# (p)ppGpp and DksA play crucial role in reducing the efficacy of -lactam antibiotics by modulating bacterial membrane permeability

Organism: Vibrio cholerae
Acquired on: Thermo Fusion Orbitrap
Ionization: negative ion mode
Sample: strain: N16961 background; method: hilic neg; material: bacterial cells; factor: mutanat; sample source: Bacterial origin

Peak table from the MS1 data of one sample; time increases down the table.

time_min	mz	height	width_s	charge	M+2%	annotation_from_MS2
7.55	664.9839	1.2e5	5	-	-
7.55	836.9772	1.1e5	9	-	-
7.55	388.9844	1.1e5	7	-	-
7.55	141.0390	9.6e4	12	-	-
7.55	918.9807	9.4e4	7	-	-
7.55	634.9944	8.2e4	7	-	-
7.55	582.9805	7.6e4	5	-	-
7.55	746.9870	7.4e4	11	-	-
7.55	828.9906	6.7e4	11	-	-
7.58	99.0062	7.5e5	33	-	-
7.58	181.0094	6.3e5	30	-	-
7.58	360.9897	2.5e5	7	1	-
7.58	328.9844	2.0e5	32	1	-
7.58	442.9928	1.8e5	7	1	-
7.58	238.9940	1.6e5	7	-	-
7.58	278.9866	1.6e5	9	-	-
7.58	508.9646	1.5e5	7	-	-
7.58	426.9615	8.0e4	12	-	-
7.58	142.9959	6.6e4	42	-	-
7.58	306.9817	6.5e4	9	-	-
7.61	246.9813	2.2e5	9	-	-
7.66	262.9553	7.7e4	30	1	9
7.96	156.9907	1.2e6	449	-	-
8.17	96.9696	2.1e5	444	-	-	H2O4P-
8.52	145.0981	3.2e5	12	1	-
8.52	133.0141	8.6e4	126	-	-	C4H5O5-
8.61	173.1043	4.2e5	12	1	-	C6H14N4O2 [M-H]-
8.61	131.0824	6.8e4	11	1	-
9.20	122.0246	7.1e4	202	-	-
9.94	158.9888	9.4e4	449	-	-
12.92	311.1688	6.4e4	7	1	-
13.07	122.0246	7.8e4	138	-	-
13.55	122.0246	7.3e4	29	1	-
14.24	122.0246	7.5e4	109	-	-
14.24	116.9723	6.3e4	74	-	-
14.30	132.9463	1.3e5	410	1	-
14.36	121.0293	6.4e4	177	-	-
14.77	89.0242	6.2e4	199	-	-
14.80	142.9751	1.1e5	446	-	-
14.92	155.0016	1.1e5	446	1	-
15.27	201.0255	8.5e4	348	-	-
15.30	96.9696	1.5e5	110	-	-
15.48	138.0195	1.8e5	110	-	-
15.65	143.1076	2.6e5	110	-	-	C8H15O2-
15.71	141.0168	4.6e5	110	-	-
15.91	132.9463	1.3e5	110	-	-
15.91	166.9836	1.1e5	536	-	-
15.94	156.9907	1.1e6	110	-	-
16.03	122.0246	7.9e4	80	-	-
16.12	89.0242	6.3e4	110	1	-
16.18	142.9751	1.1e5	110	-	-
16.30	158.9888	8.9e4	110	-	-
16.41	111.0198	1.1e5	110	-	-
16.54	217.0031	1.3e5	602	-	-
16.69	155.0016	1.1e5	110	1	-
17.07	121.0293	6.2e4	95	-	-
17.65	201.0255	7.8e4	149	-	-
18.68	111.0198	1.0e5	188	-	-
18.88	89.0242	6.4e4	160	-	-
19.08	122.0246	8.3e4	190	-	-
19.38	297.1531	2.7e5	9	1	4	C16H25O3S-
19.44	311.1688	9.1e5	9	1	4	C17H27O3S-
19.47	325.1845	7.7e5	11	1	5	C18H29O3S-
19.47	279.2331	9.9e4	11	1	-
19.50	255.2331	9.7e5	12	1	1
19.50	281.2488	2.0e5	9	1	-
19.50	339.2001	1.8e5	11	1	5
19.56	283.2644	1.0e6	12	1	2
19.56	166.9836	1.6e5	197	-	-
19.56	227.0049	1.1e5	659	-	-
20.27	96.9696	1.5e5	323	-	-
20.29	134.8945	6.1e4	50	-	-
21.48	135.9208	6.2e4	69	-	-
22.21	197.8079	6.1e4	78	-	-
